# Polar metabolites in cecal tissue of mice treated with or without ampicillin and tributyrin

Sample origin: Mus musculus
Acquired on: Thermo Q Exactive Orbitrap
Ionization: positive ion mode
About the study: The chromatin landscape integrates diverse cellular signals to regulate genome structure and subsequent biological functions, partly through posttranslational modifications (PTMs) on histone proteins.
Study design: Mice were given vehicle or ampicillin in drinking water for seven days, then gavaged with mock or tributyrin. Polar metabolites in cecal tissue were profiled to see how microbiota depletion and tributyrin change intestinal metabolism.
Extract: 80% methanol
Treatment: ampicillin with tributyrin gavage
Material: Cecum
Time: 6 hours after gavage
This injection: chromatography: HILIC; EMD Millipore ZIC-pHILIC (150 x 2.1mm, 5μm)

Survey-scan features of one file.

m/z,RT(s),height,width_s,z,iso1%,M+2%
739.467,108,7.8e4,9,-,-,-
804.575,108,6.1e4,8,-,-,-
475.297,112,6.6e5,13,1,27,-
751.525,112,4.8e5,11,1,52,-
655.315,112,4.2e5,5,-,-,-
737.547,112,2.7e5,13,1,59,-
749.509,112,2.5e5,7,1,66,-
777.543,112,1.9e5,11,1,58,-
471.288,112,1.3e5,9,-,-,-
775.601,112,1.2e5,7,1,62,-
714.550,112,1.0e5,9,-,-,-
824.613,112,8.2e4,5,-,-,-
765.578,112,6.6e4,5,-,-,-
654.451,112,6.6e4,7,-,-,-
362.277,113,9.1e4,15,-,-,-
389.305,113,9.0e4,13,1,23,-
727.524,114,7.4e5,16,1,51,-
862.558,114,5.7e5,15,1,53,-
492.324,114,5.3e5,11,1,31,-
704.559,114,5.3e5,11,1,41,18
675.495,114,4.4e5,13,1,33,-
687.531,114,4.0e5,15,1,40,-
731.554,114,3.7e5,15,-,-,-
467.256,114,3.4e5,15,1,36,-
728.558,114,2.9e5,11,-,-,-
858.527,114,2.8e5,11,1,49,-
834.529,114,2.8e5,11,1,53,-
689.547,114,2.6e5,16,1,43,-
723.495,114,2.6e5,11,-,-,-
493.271,114,2.6e5,13,-,-,-
585.524,114,2.5e5,15,1,56,-
711.531,114,2.5e5,13,1,50,-
735.532,114,2.2e5,9,1,58,-
709.516,114,2.1e5,13,-,-,-
589.555,114,2.1e5,11,-,-,-
845.531,114,2.0e5,13,-,-,-
724.527,114,2.0e5,9,-,-,-
793.551,114,2.0e5,7,-,-,-
739.562,114,2.0e5,11,1,56,-
827.521,114,2.0e5,9,1,82,-
